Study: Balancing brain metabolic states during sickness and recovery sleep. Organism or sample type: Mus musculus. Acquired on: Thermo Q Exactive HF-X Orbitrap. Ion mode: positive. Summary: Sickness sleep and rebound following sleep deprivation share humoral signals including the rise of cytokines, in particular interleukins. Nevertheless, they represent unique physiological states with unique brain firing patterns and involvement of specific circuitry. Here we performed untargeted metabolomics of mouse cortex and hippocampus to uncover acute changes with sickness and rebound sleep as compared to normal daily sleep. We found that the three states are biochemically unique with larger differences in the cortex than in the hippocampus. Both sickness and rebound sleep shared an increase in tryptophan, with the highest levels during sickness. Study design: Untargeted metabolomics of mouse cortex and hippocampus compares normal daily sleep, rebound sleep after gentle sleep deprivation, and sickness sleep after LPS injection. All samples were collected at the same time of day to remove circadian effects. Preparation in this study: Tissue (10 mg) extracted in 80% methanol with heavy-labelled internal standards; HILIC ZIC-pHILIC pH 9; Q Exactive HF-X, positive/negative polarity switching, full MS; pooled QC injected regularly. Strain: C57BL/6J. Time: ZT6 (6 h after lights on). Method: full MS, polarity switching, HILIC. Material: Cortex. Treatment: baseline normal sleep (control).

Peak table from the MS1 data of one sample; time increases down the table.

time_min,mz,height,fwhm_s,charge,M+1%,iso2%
1.87,139.0501,6.8e5,13,-,-,-
1.87,168.0688,6.1e5,9,-,-,-
1.87,111.1167,5.5e5,80,-,-,-
1.87,166.1073,3.5e5,10,-,-,-
1.87,112.0756,3.2e5,17,-,-,-
1.87,343.3110,3.0e5,7,-,-,-
1.87,361.3215,3.0e5,21,-,-,-
1.89,176.9711,3.1e6,9,-,-,-
1.89,244.1177,5.2e5,12,-,-,-
1.89,148.0967,4.9e5,18,-,-,-
1.89,90.0913,4.2e5,21,-,-,-
1.89,198.9531,4.0e5,6,-,-,-
1.89,180.1593,3.7e5,63,-,-,-
1.89,185.1535,2.8e5,62,-,-,-
1.91,210.1335,4.5e6,16,1,9,-
1.91,234.0768,2.7e6,19,-,-,-
1.91,130.0498,1.9e6,38,-,-,-
1.91,125.0361,1.5e6,8,-,-,-
1.91,387.3574,7.7e5,16,-,-,-
1.91,213.0922,6.8e5,10,-,-,-
1.91,836.5424,5.6e5,13,1,43,-
1.91,464.1428,3.5e5,45,-,-,-
1.91,220.1819,3.0e5,8,-,-,-
1.91,89.0596,2.9e5,64,-,-,-
1.91,249.1846,2.8e5,62,-,-,-
1.93,315.1580,9.7e5,12,-,-,-
1.93,446.1193,3.9e5,27,-,-,-
1.93,120.0654,3.5e5,15,-,-,-
1.95,212.0707,1.4e6,10,-,-,-
1.95,212.0997,7.7e5,16,-,-,-
1.97,122.0811,1.9e6,19,-,-,-
1.97,250.0507,1.2e6,18,-,-,-
1.97,285.2930,7.9e5,10,-,-,-
1.97,776.5576,4.0e5,17,-,-,-
1.97,750.5420,3.8e5,16,-,-,-
1.97,429.0882,3.7e5,54,-,-,-
1.97,744.5528,3.5e5,10,-,-,-
1.97,639.3109,3.4e5,12,-,-,-
1.97,740.5213,3.3e5,11,-,-,-
1.97,656.3375,3.0e5,8,-,-,-
1.99,184.1695,1.0e6,22,-,-,-
1.99,423.1823,9.4e5,15,-,-,-
1.99,774.5422,3.4e5,15,-,-,-
1.99,284.2700,3.2e5,12,-,-,-
1.99,284.3232,3.1e5,20,-,-,-
1.99,79.3837,3.0e5,12,-,-,-
1.99,728.5580,3.0e5,15,-,-,-
1.99,235.0802,2.8e5,15,-,-,-
2.00,212.1204,1.1e6,11,-,-,-
2.00,212.0902,9.3e5,8,-,-,-
2.00,790.5368,3.2e5,16,-,-,-
2.00,731.4658,3.0e5,10,-,-,-
2.00,104.0792,2.8e5,18,-,-,-
2.02,765.5246,3.7e5,15,1,70,-
2.02,397.2709,3.7e5,24,-,-,-
2.04,663.4528,4.8e5,10,-,-,-
2.04,769.5561,4.3e5,11,-,-,-
2.06,381.2970,3.6e6,18,1,19,-
2.06,353.2658,4.0e5,20,-,-,-
2.06,105.0699,3.9e5,13,-,-,-
2.06,285.2600,3.4e5,16,-,-,-
2.06,298.3101,3.2e5,12,-,-,-
2.06,724.5266,2.7e5,20,-,-,-
2.06,401.3410,2.7e5,21,-,-,-
2.08,642.6021,5.6e5,13,-,-,-
2.08,314.1462,3.7e5,53,-,-,-
2.10,284.2871,1.6e6,11,-,-,-
2.10,284.3342,1.5e6,20,-,-,-
2.12,284.2545,1.3e6,13,-,-,-
2.12,540.5539,2.8e5,15,-,-,-
2.15,285.2937,8.8e5,8,-,-,-
2.21,144.9821,4.8e6,22,1,4,41
2.21,243.1826,3.0e5,18,-,-,-
2.21,233.9146,2.7e5,10,-,-,-
2.23,135.1015,2.9e6,8,-,-,-
2.23,235.9128,3.3e5,9,-,-,-
2.23,123.0522,3.2e5,10,-,-,-
2.25,202.0532,2.7e5,13,-,-,-
2.26,212.1206,2.9e5,7,-,-,-
2.30,134.0447,3.3e5,47,-,-,-
2.32,104.0705,5.8e6,7,-,-,-
2.34,124.0523,4.8e5,15,-,-,-
2.40,222.0524,2.3e6,44,1,7,-
2.40,123.0668,3.7e5,12,-,-,-
2.47,135.1015,3.2e6,13,-,-,-
2.49,85.0760,2.5e6,4,-,-,-
2.51,246.2061,5.5e6,6,-,-,-
2.53,544.4564,1.6e6,49,-,-,-
2.53,190.0498,5.2e5,83,-,-,-
2.53,664.4557,2.7e5,29,-,-,-
2.55,104.1069,4.3e5,42,-,-,-
2.55,339.3446,3.5e5,47,-,-,-
2.56,114.0661,2.3e6,51,1,4,-
2.58,302.1957,2.0e6,12,1,15,-
2.58,212.1491,2.7e5,24,-,-,-
2.60,123.0658,5.4e5,7,-,-,-
2.62,545.4599,5.8e5,119,-,-,-
2.62,202.1845,3.5e5,13,-,-,-
2.66,202.1559,4.0e5,7,-,-,-
2.68,112.0868,5.2e6,9,-,-,-
2.68,572.4877,3.3e5,46,1,55,-
2.70,135.1015,3.5e6,43,1,6,-
2.70,195.1225,9.0e5,35,-,-,-
2.70,202.1754,6.3e5,6,-,-,-
2.70,276.1954,5.2e5,120,-,-,-
2.71,74.0599,3.8e6,11,-,-,-
2.71,190.1085,6.0e5,12,-,-,-
2.71,156.1244,3.5e5,10,-,-,-
2.71,194.1399,3.2e5,9,-,-,-
2.71,383.2170,2.7e5,43,-,-,-
2.71,86.0793,2.7e5,4,-,-,-
2.73,516.4253,2.4e6,57,1,37,-
2.73,526.2920,1.4e6,15,1,34,-
2.73,502.2918,1.1e6,16,1,29,-
2.73,162.0582,7.3e5,7,-,-,-
2.73,313.1752,5.6e5,30,-,-,-
2.73,119.0814,3.4e5,16,-,-,-
2.73,466.3287,3.3e5,12,-,-,-
2.73,262.1434,2.7e5,20,-,-,-
2.75,239.1387,4.5e6,21,-,-,-
2.75,482.3234,1.1e6,17,1,25,-
2.75,464.3129,7.1e5,16,-,-,-
2.75,168.1229,5.1e5,18,-,-,-
2.75,426.3569,4.7e5,16,-,-,-
2.75,361.2730,2.7e5,13,-,-,-
2.77,132.1018,3.8e6,20,-,-,-
2.77,489.3973,4.2e5,118,-,-,-
2.83,84.0807,1.1e6,18,-,-,-
2.83,191.0855,3.4e5,30,-,-,-
2.83,328.2557,3.0e5,45,-,-,-
2.84,247.2093,1.6e6,19,-,-,-
2.84,647.4578,4.8e5,38,-,-,-
2.86,74.0599,5.0e6,8,-,-,-
2.86,110.0712,4.6e6,8,-,-,-
2.86,97.0759,4.1e6,8,-,-,-
2.86,101.0709,4.0e6,12,-,-,-
2.86,126.1024,3.7e6,8,-,-,-
2.86,102.0912,3.3e6,21,-,-,-
2.86,140.0817,2.2e6,8,-,-,-
2.86,84.0555,2.1e6,10,-,-,-
2.86,87.0916,2.0e6,8,-,-,-
2.86,136.0868,2.0e6,10,-,-,-
2.86,153.1133,2.0e6,8,-,-,-
2.86,128.1181,1.3e6,8,-,-,-
2.86,125.0821,1.3e6,25,-,-,-
2.86,190.1085,1.2e6,4,-,-,-
2.86,99.0916,1.1e6,7,-,-,-
2.86,127.0865,9.0e5,20,-,-,-
2.86,115.0865,8.9e5,11,-,-,-
2.86,128.0817,8.0e5,11,-,-,-
2.86,87.0552,6.9e5,12,-,-,-
2.86,181.1082,6.6e5,10,-,-,-
2.86,154.0974,6.6e5,10,-,-,-
2.86,86.0792,6.4e5,7,-,-,-
2.86,167.1290,6.3e5,7,-,-,-
2.86,117.0657,5.2e5,21,-,-,-
2.86,85.0395,5.0e5,19,-,-,-
2.86,438.2974,4.9e5,12,-,-,-
2.86,155.1289,4.6e5,6,-,-,-
2.86,152.1177,4.4e5,6,-,-,-
2.86,113.1072,4.4e5,6,-,-,-
2.86,129.1021,3.9e5,11,-,-,-
2.86,129.0657,3.9e5,24,-,-,-
2.86,99.0745,3.0e5,10,-,-,-
2.86,144.0766,2.9e5,6,-,-,-
2.88,73.0759,4.4e6,7,-,-,-
2.88,151.0978,3.4e6,8,-,-,-
2.88,122.0712,2.7e6,10,-,-,-
2.88,165.1134,2.4e6,20,-,-,-
2.88,137.0821,2.4e6,8,-,-,-
2.88,149.0821,1.9e6,9,-,-,-
2.88,163.0977,1.9e6,10,-,-,-
2.88,111.0915,1.8e6,8,-,-,-
2.88,178.1086,1.6e6,7,-,-,-
2.88,136.0215,1.6e6,408,-,-,-
2.88,176.0929,1.5e6,8,-,-,-
2.88,138.1024,1.5e6,10,-,-,-
2.88,207.1239,1.3e6,181,-,-,-
2.88,103.0865,1.0e6,8,-,-,-
2.88,139.0977,9.6e5,8,-,-,-
2.88,95.0603,8.9e5,11,-,-,-
2.88,175.0977,8.2e5,4,-,-,-
2.88,164.0930,8.2e5,7,-,-,-
2.88,134.0711,7.5e5,6,-,-,-
2.88,148.0867,6.9e5,7,-,-,-
2.88,89.0708,6.8e5,21,-,-,-
2.88,150.1024,6.5e5,9,-,-,-
2.88,217.1190,6.4e5,10,-,-,-
2.88,188.0929,6.0e5,10,-,-,-
2.88,114.1025,5.9e5,6,-,-,-
2.88,152.0817,5.7e5,7,-,-,-
2.88,229.1193,5.1e5,8,-,-,-
2.88,108.0555,5.0e5,6,-,-,-
2.88,165.0770,5.0e5,6,-,-,-
2.88,231.1349,4.8e5,6,-,-,-
2.88,111.0552,4.3e5,26,-,-,-
2.88,123.0915,4.2e5,9,-,-,-
2.88,130.0974,4.2e5,7,-,-,-
2.88,206.1035,4.1e5,8,-,-,-
2.88,206.1399,4.0e5,4,-,-,-
